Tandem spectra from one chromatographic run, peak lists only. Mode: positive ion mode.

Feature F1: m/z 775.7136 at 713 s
94.8943 16
153.0837 16
161.1295 17
226.9500 26
239.2461 16
251.1626 22
252.1568 15
254.2834 15
310.7246 15
311.2567 17
312.2594 17
493.2998 15
494.5551 25
495.2878 46
497.3053 23
498.8933 19
504.0938 15
521.3039 38
522.3101 16
522.5861 25
568.3944 15
637.4069 45
638.5318 19
642.4144 97
643.4098 56
644.4244 61
710.3993 33
710.4619 18
711.5077 21
715.4104 16
771.5757 88
772.5774 100
773.3704 19
773.5208 39
773.5429 21
773.5585 53

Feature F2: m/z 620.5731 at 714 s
273.1890 12
282.3088 24
285.3025 10
317.1310 11
334.2431 12
338.3434 13
340.3753 9
341.1641 13
341.3626 10
349.8973 12
366.2069 18
367.2142 13
368.8787 13
379.2081 10
381.1618 18
383.2139 12
391.1901 9
395.1705 11
419.0957 12
464.2776 10
496.5315 12
522.4616 31
523.4659 16
540.4703 10
584.3748 15
600.4156 10
602.4191 55
604.4326 61
605.4424 17
617.3781 9
617.4309 14
617.4800 18
617.5853 13
618.4125 100
618.4854 22
618.5398 10

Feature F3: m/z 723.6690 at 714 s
117.0687 39
130.0690 32
161.0689 28
214.1638 41
242.8733 27
273.1758 28
311.2475 27
315.8636 39
359.7592 35
362.1562 29
368.2751 32
406.3976 32
420.9759 31
431.9065 28
491.0439 34
495.5707 30
502.9641 28
529.5159 29
621.4070 29
655.3828 28
664.4444 32
685.4313 85
685.6904 30
686.4393 43
708.6031 32
719.5215 35
720.5276 100
721.4780 70
721.5402 66

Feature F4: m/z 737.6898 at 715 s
141.0464 31
145.0447 27
157.1255 26
162.9074 28
226.9489 57
235.1055 29
333.0708 26
363.2851 36
395.1313 26
430.9130 65
456.3487 27
463.3812 40
483.2906 100
484.2916 27
494.5686 93
495.2890 43
495.4104 53
495.5705 45
508.5350 28
563.4892 25
566.8723 37
604.8701 26
665.4680 28
670.4459 26
674.4401 57
696.5322 26
712.8409 34
720.5923 28
733.5225 33
733.5713 26
734.4512 36
734.5670 44
735.3302 26
735.4908 69
735.5881 34
736.0032 38

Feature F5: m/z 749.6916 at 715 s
109.0318 9
175.1531 10
243.0754 9
251.1554 12
311.2621 9
312.2484 9
313.2760 12
447.3516 12
493.2741 10
494.2852 12
494.5628 18
495.2937 12
496.5707 13
497.3061 13
515.3788 10
517.3925 14
524.3351 9
568.5027 9
618.4152 15
620.4294 10
624.3961 10
680.4833 9
693.3438 14
694.3453 10
709.3770 100
710.3870 33
711.3837 40
712.3782 21
713.3863 10
745.4911 13
745.5505 21
746.5544 33
746.8402 15
747.4979 9
747.5644 29
747.8531 9

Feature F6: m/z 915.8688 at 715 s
123.1175 31
212.1690 30
226.9556 49
298.2761 27
315.2304 29
327.1846 27
331.1814 27
421.2962 58
422.2993 35
459.3272 34
476.2604 27
517.3492 32
522.5989 41
531.2383 37
535.2469 36
565.2396 69
579.2595 79
580.2626 45
606.2466 36
607.2512 57
608.2666 47
639.2817 78
641.2896 42
642.4146 61
644.4310 36
687.4763 84
689.4778 37
775.5356 100
776.5374 58
776.5627 32
778.3902 31
780.4000 55
811.4388 29
885.5794 37
913.6597 46
914.3542 39

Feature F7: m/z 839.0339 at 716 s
146.1180 10
226.9528 21
227.9477 8
360.2005 10
362.9271 21
364.9407 8
397.3496 9
430.9088 13
431.9059 8
473.3639 14
481.5427 8
510.2237 10
520.4464 8
522.3821 8
572.5477 8
597.3615 8
634.4346 8
634.8690 12
637.4120 30
638.4260 12
701.5347 8
702.2282 8
702.8683 27
706.4584 12
713.1119 8
742.9910 8
768.3890 8
768.6207 8
773.5099 13
774.4991 10
775.5271 100
776.5379 32
835.6042 12
836.4626 8
836.6925 10
837.4684 32

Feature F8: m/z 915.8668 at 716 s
349.2078 25
355.1873 27
421.2915 34
437.3237 37
460.3083 31
521.2612 52
547.2485 35
552.2680 40
565.2408 41
579.2571 100
579.3939 42
580.3111 28
590.2476 26
606.2540 41
607.2476 62
639.2728 58
640.2861 41
642.4074 34
643.4116 56
644.4332 61
687.4844 44
688.4846 28
775.5307 26
776.5326 64
777.5314 68
780.4106 28
781.4167 35
783.3745 26
845.6382 26
857.5409 37
858.5718 46
885.5457 28
887.5637 33
900.5503 26
912.6386 42
913.7832 35

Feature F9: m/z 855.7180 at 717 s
101.0206 9
141.1645 9
196.1749 10
226.9490 32
280.1325 10
307.1878 15
331.6594 10
351.2529 11
353.2436 10
403.1539 8
409.3427 8
430.9155 13
448.2610 9
481.2806 9
509.3058 25
518.3267 9
519.2976 12
527.0085 8
580.3957 10
614.4707 9
650.3936 10
651.4191 10
684.5797 11
737.5170 9
757.5914 16
786.3871 12
786.4987 9
787.5317 100
788.5345 66
789.5346 16
790.5463 12
810.5292 10
821.5199 10
851.5945 18
851.6506 9
853.6651 23

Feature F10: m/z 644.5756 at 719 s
226.9462 8
247.1974 5
290.0045 5
302.2494 5
372.2844 4
374.2072 4
374.2424 5
375.2396 5
442.1492 5
507.1375 4
524.2230 4
527.0105 4
532.7363 4
573.1783 6
574.3414 4
574.4510 4
576.8908 5
577.3784 4
579.3931 8
610.3856 4
624.4081 5
632.4246 5
638.4943 4
640.4418 5
640.9344 9
641.4596 12
642.4135 100
642.4712 13

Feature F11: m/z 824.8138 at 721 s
158.9669 21
160.1306 22
161.1071 91
163.1188 38
198.9581 28
216.9201 25
226.9474 34
277.1367 21
280.9928 20
285.2384 20
295.1809 21
295.9438 21
420.8817 22
518.3741 20
533.4609 20
597.4056 21
620.4176 21
623.3903 20
633.4742 21
685.4307 100
686.4435 78
687.4270 34
690.5707 23
691.4354 25
692.8336 20
754.5440 21
755.5443 21
756.3945 30
757.0299 20
764.5896 28
766.6067 21
783.1826 22
787.5323 27
821.5167 41
821.5684 32
822.5971 33

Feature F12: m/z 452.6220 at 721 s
110.0942 88
111.1134 75
181.0781 71
321.0408 75
385.1736 46
393.7523 100

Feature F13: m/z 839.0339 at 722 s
173.0751 8
175.1200 5
176.1381 4
226.9501 17
430.9166 6
497.3079 4
633.4191 4
638.4109 4
702.8539 6
775.5269 100
776.5342 26
797.5244 6
837.5089 6

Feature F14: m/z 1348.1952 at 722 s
685.4327 100
686.4358 46
687.4439 15
688.4415 5
775.5250 12

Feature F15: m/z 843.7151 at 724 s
497.4259 11
519.4181 12
520.4216 5
775.7201 100
776.7234 42
777.7268 12
798.7112 4
843.7139 4

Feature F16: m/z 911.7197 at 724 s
94.0622 4
249.2134 9
251.2126 5
311.2669 4
313.3420 5
497.4270 13
498.4250 5
519.4166 7
637.5807 5
644.5836 6
774.9626 5
775.7204 100
776.7231 65
777.7256 9
780.6030 4
908.8635 4
909.7847 6
909.8707 8
909.9213 5

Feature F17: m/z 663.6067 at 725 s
136.1294 36
159.0399 56
179.9887 21
227.0584 35
295.0754 19
327.2293 21
363.0990 35
383.3278 36
384.3348 32
408.4148 31
410.4156 18
431.1237 33
432.4254 18
439.4109 63
439.4892 18
440.4236 24
493.7723 19
495.5012 100
496.5058 45
498.5296 27
499.1353 27
514.8964 20
551.5929 31
576.9148 18
593.6671 20
593.7191 24
594.6607 33
599.7400 21
607.6858 66
608.6810 36
621.7349 20
621.8431 20
625.2507 19
660.7590 41
661.4354 18
661.7698 63

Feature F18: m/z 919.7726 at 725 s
263.2520 34
295.0877 23
359.4120 22
476.4813 30
480.4748 30
503.4909 82
518.4736 34
531.4926 39
532.4959 30
537.4807 43
537.5515 30
559.4981 51
560.4991 25
563.5549 30
565.5131 24
579.5358 27
579.5955 25
580.5446 42
589.6805 32
591.5457 99
592.5468 51
592.6734 23
607.5450 23
609.5590 28
635.1993 25
639.5884 39
645.5753 67
659.6061 35
677.6212 100
678.6238 23
679.6262 23
876.8518 23
886.9820 45
887.9766 29
918.0241 70
918.0994 41

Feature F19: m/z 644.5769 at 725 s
125.9964 14
143.0031 13
227.0574 17
352.3902 11
363.0906 11
477.9346 18
498.5607 11
507.5876 10
531.7249 10
576.7952 12
578.7798 11
582.7573 11
607.6911 11
611.7223 16
637.5895 11
640.7849 11
641.2459 13
641.7174 19
641.7675 18
642.7244 100
642.7986 22
642.8478 21

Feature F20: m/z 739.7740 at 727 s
145.0115 19
148.9958 16
217.2679 18
228.0636 19
243.0645 21
287.3022 17
291.3311 17
301.3254 22
303.2920 18
325.3215 19
363.0999 16
431.1289 16
463.5659 16
473.1459 16
495.8046 27
561.4756 22
603.4538 18
607.6788 29
609.1783 16
635.6645 16
635.7397 16
636.6786 20
666.3059 20
671.7889 22
672.7953 16
674.7582 53
675.7603 27
675.8656 18
676.7662 24
676.8129 18
685.7692 19
697.8368 18
705.7673 16
735.8302 18
737.8747 80
737.9483 100

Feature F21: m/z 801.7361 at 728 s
127.1292 11
136.1773 21
140.1725 9
144.1691 10
159.0510 9
161.2121 9
227.0569 20
277.3100 9
323.2678 11
327.3784 9
363.1075 9
431.1714 9
432.4332 10
475.5489 20
497.5495 100
498.5526 22
519.4401 9
519.6348 9
523.5777 15
524.5789 14
545.5668 29
546.5759 17
547.5711 15
567.1528 17
569.6840 11
570.6847 14
613.8350 10
623.0964 9
639.7161 9
664.7653 15
667.7662 9
711.8406 9
737.8866 10
761.1900 9
798.9769 19
799.9246 12

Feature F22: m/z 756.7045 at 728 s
133.1529 37
227.0591 57
295.7064 36
311.2286 26
352.9690 28
406.4927 30
431.1371 39
469.1153 30
495.8125 30
553.6599 29
579.5462 29
645.7867 34
655.9733 28
685.7605 100
686.7693 48
687.7646 45
688.7861 46
692.8091 29
692.8772 30
711.7480 51
712.2602 30
712.7307 95
713.7256 30
714.7391 32
727.8389 30
752.9063 25
753.8055 50
753.9084 63
754.0025 27
754.9016 64
755.0333 36

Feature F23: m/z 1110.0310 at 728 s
66.8931 44
159.0359 68
227.0594 65
295.0735 35
363.0987 66
364.1019 39
398.4188 38
431.1212 82
440.4040 40
444.4651 36
445.4475 37
450.5494 46
450.6804 44
452.7491 37
453.7406 73
489.0943 36
498.5598 44
499.1308 47
558.6450 51
573.5005 36
573.6006 47
590.5422 41
633.7393 68
642.7302 36
696.7603 43
754.0951 37
775.9109 100
776.9293 38
788.9625 38
801.9238 90
839.2217 41
841.2711 40
922.3922 41
975.3429 44
977.8745 39
1044.3345 38

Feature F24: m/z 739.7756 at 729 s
125.9939 13
129.1661 15
159.0434 14
211.1881 13
227.0586 34
262.2337 17
263.2466 13
303.2948 15
342.3954 13
346.4033 13
387.3956 15
431.1277 16
437.5182 13
459.5038 15
484.5795 15
495.5422 14
495.7018 14
496.8324 14
499.4624 14
499.5914 17
515.5868 13
581.8437 18
605.6859 16
606.6660 14
609.0706 16
625.8719 13
655.7921 20
670.5518 16
674.7625 45
675.2400 15
675.7677 26
676.7916 22
685.7700 14
735.8469 16
737.8757 100
737.9462 83

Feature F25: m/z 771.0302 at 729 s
83.0765 12
108.1334 16
109.0823 18
134.0802 14
143.0028 12
148.1952 12
159.0376 24
201.2250 17
227.0591 100
264.2541 12
291.3007 15
301.3705 18
349.3122 22
363.0969 25
371.4077 14
380.3643 13
431.1208 27
497.5486 62
499.1446 76
519.5461 30
521.6880 12
567.1578 18
572.8143 14
583.1840 16
632.7336 22
635.1831 26
635.7576 15
637.7059 40
638.7229 14
640.7284 13
698.1107 12
703.2123 13
767.9559 21
768.7883 22
768.8810 15
769.0005 32

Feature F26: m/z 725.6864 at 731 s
483.5227 8
685.7673 100
686.7703 37
687.7736 11

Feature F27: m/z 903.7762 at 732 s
227.0584 50
363.1016 18
431.1242 13
459.4366 11
460.4492 26
461.4540 24
488.4501 13
492.4891 27
493.4828 18
499.1351 12
505.4616 19
506.4696 14
519.4897 17
520.4958 100
521.5045 24
522.5137 16
534.5157 17
548.5355 13
575.5357 14
591.5408 11
593.5639 19
606.5780 25
608.5763 12
623.6760 20
632.7323 12
635.1781 14
635.5963 28
689.6633 13
703.2078 11
703.6863 13
826.9435 16
840.0172 12
885.9752 14
886.9962 15
887.9965 19
902.0609 22

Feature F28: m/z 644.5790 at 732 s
125.9938 28
137.1722 24
143.0049 28
159.0383 26
162.1483 31
176.1159 34
214.7666 37
335.3565 25
337.0864 26
365.3598 28
371.3429 24
389.3565 27
429.4740 24
470.4263 28
484.8376 24
502.1390 24
507.3710 25
507.4024 33
560.2781 38
573.5906 24
576.6168 27
579.6451 23
585.1607 25
607.7068 24
608.6820 30
610.6921 24
615.2159 24
624.2142 28
626.7088 28
629.7913 30
630.7408 25
641.7493 70
641.8847 50
642.7205 100
642.8035 44
644.5728 30

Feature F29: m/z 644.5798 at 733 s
159.0382 28
221.2169 30
239.9124 25
240.2362 24
272.2220 25
295.0867 27
297.3546 27
300.3585 26
321.3841 26
371.3427 38
443.6507 24
466.1188 28
504.0405 32
507.3797 39
535.2678 32
537.7805 24
548.7570 26
571.7183 27
576.9368 30
577.6657 40
607.6901 26
610.6868 31
612.2149 28
613.6762 24
628.7162 33
635.9399 25
641.2664 34
641.7515 32
641.8771 30
641.9523 26
642.3154 33
642.7200 100
642.7650 32
642.8553 31

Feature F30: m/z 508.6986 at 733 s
105.1232 38
155.1489 44
192.2385 42
318.9430 43
351.1011 44
371.3465 49
372.3475 38
381.9842 39
438.7049 45
439.3595 42
440.3615 39
443.3824 39
457.3680 49
464.7616 69
466.7188 100
466.7999 39
467.7298 71
473.0631 51
474.5232 43
480.7263 39
481.0056 61
504.6976 40
505.6774 39
506.1878 44
506.6715 48
506.7298 42
506.8121 66

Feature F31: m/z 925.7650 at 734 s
227.0610 24
263.2523 22
265.2654 12
315.2547 13
316.3335 13
466.7464 13
527.4622 17
528.4672 17
537.4861 49
538.4940 17
539.5009 16
541.4738 21
542.4833 39
543.4960 36
551.5023 27
613.5405 30
614.5417 12
628.5645 15
644.7339 12
645.5779 27
677.6306 13
681.7352 13
685.7792 16
686.7744 17
719.1815 13
725.8630 30
876.9431 15
907.9723 31
908.9781 19
909.9977 17
922.0150 21
922.4637 27
922.5137 17
923.0034 13
924.0098 100
924.0844 31

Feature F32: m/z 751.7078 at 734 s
119.1433 7
146.1882 8
147.1911 8
185.2222 11
205.1799 9
214.2505 8
227.0664 7
255.2950 9
301.8643 7
364.0975 8
465.4357 8
474.4494 7
494.8026 11
495.7992 11
551.6235 7
564.7198 8
671.3549 9
676.1857 8
685.7609 9
693.6989 8
709.7213 100
710.4647 7
710.7267 49
711.3109 11
711.7214 29
712.7271 17
727.9730 7
739.5759 9
747.9106 8
749.8611 20
749.9438 7

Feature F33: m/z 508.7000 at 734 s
226.8415 58
227.0594 80
291.3002 53
319.9405 50
371.3403 99
401.0646 72
439.3704 100
440.3694 45
466.7318 69
469.5629 47
505.6654 51
505.7355 51
506.5863 73
506.7870 54

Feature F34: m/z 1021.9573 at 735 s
227.0571 54
271.1032 63
271.2769 53
299.3554 76
361.3227 51
362.4094 51
363.3231 54
395.3648 47
431.1226 99
433.4551 54
451.5463 47
460.5148 61
527.4632 72
567.1537 87
633.6981 58
642.7190 57
670.7620 57
677.7238 49
680.6650 47
686.7633 49
690.8185 66
728.7626 47
751.8938 100
755.7892 58
773.9215 58
788.8996 82
830.0554 50
856.2421 49
905.9911 47
952.1329 79
953.1225 68
954.1424 92
959.8441 51
1018.2220 66
1019.7405 63
1020.1517 71

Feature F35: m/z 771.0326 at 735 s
141.1212 10
159.0371 56
165.1707 14
179.2252 11
216.2362 10
227.0607 100
229.0786 12
357.3308 11
363.0979 26
372.2821 13
395.3775 11
429.9647 13
431.1173 29
432.1466 12
439.5348 13
497.5492 40
498.5634 18
499.1461 39
500.1443 11
509.7901 10
519.5392 27
567.1606 22
632.7391 17
635.1703 21
635.2042 14
637.7151 43
638.6733 10
638.7158 28
703.2047 22
705.7850 11
750.7747 13
768.0247 11
768.3665 11
768.8771 18
768.9340 12
768.9771 11

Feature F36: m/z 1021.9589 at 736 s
147.1498 44
159.0404 43
200.1980 56
201.1821 51
219.0284 42
222.2392 41
227.0661 51
318.9973 41
362.3672 42
362.4193 43
363.1084 52
431.1101 44
497.5544 48
541.6084 48
549.7638 52
559.4763 43
566.6553 51
646.7462 42
658.7832 56
665.6468 51
771.7791 42
799.7816 46
813.8423 48
823.9639 44
826.1078 53
839.2411 42
859.8558 43
952.1362 48
953.1425 99
979.1003 48
981.2106 46
995.2830 43
1018.1317 54
1018.2548 100
1019.2366 60
1020.2076 58

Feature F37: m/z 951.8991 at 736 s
159.0378 81
227.0576 100
233.2868 45
285.2775 47
294.3175 52
387.3200 53
410.4096 49
425.3704 49
431.1536 51
487.3644 45
499.1584 53
535.4927 45
537.5535 47
537.6089 47
567.5038 48
639.5027 61
650.7310 69
661.7548 47
667.7241 50
675.7673 50
677.7799 51
702.9289 51
752.9092 47
811.8674 47
819.8838 58
884.2602 51
909.9365 82
918.6392 47
945.0816 47
948.0117 58
948.1995 51
949.0969 49
950.0251 92
950.1096 98
950.2850 59
951.8894 86

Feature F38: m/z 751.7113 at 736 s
46.9699 16
135.1189 14
146.1856 13
159.0404 13
263.2815 12
271.1094 16
307.1608 13
327.0426 13
343.2974 13
445.5470 14
475.5767 14
492.7311 13
494.8018 32
495.8096 23
498.5538 13
509.5468 15
520.6732 13
554.1126 13
583.6582 13
620.7416 23
631.7326 13
644.7211 14
685.7674 17
686.7701 13
693.6642 13
709.7232 100
710.7274 71
710.8025 14
711.0421 13
711.2545 13
711.7252 97
712.7349 31
720.1470 13
747.9224 17
748.9446 28
749.8845 45

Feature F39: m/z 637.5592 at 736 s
116.1123 15
159.0382 37
169.0351 21
170.0354 13
172.8737 18
184.9701 13
199.1489 17
227.0580 76
228.0654 15
295.0806 17
303.3320 13
305.3564 14
316.1384 13
363.0961 68
377.3650 15
391.3767 16
395.3709 100
396.3798 33
397.3631 14
399.4035 13
409.3900 15
431.1183 43
432.1279 23
437.3878 13
499.1439 17
567.1672 16
581.1460 15
581.7747 16
596.6896 16
605.2041 14
619.6808 14
634.0681 21
634.2636 16
634.7330 30
634.8159 17
635.7371 20

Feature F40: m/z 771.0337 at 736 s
145.1190 18
146.1688 18
147.1667 18
155.1735 19
159.0417 51
227.0603 100
295.0768 20
299.3310 21
301.3489 18
320.1893 18
363.1010 37
365.0966 18
417.2200 18
431.1230 31
452.5317 18
475.5308 18
489.5815 23
496.5914 23
497.5438 62
499.1421 63
520.5324 18
543.6492 19
567.1705 27
632.7233 27
635.1608 20
635.1967 42
637.7116 51
638.7122 29
639.7192 23
671.7719 18
675.6518 20
682.8573 19
703.2054 32
767.8604 19
768.0775 26
768.7642 24

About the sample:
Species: Cyanobacteria
Acquired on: maXis
Preparation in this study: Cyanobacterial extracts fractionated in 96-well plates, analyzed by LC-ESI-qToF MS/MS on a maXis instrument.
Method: LC-ESI-qToF MS/MS, maXis
Project: Cyanobacteria
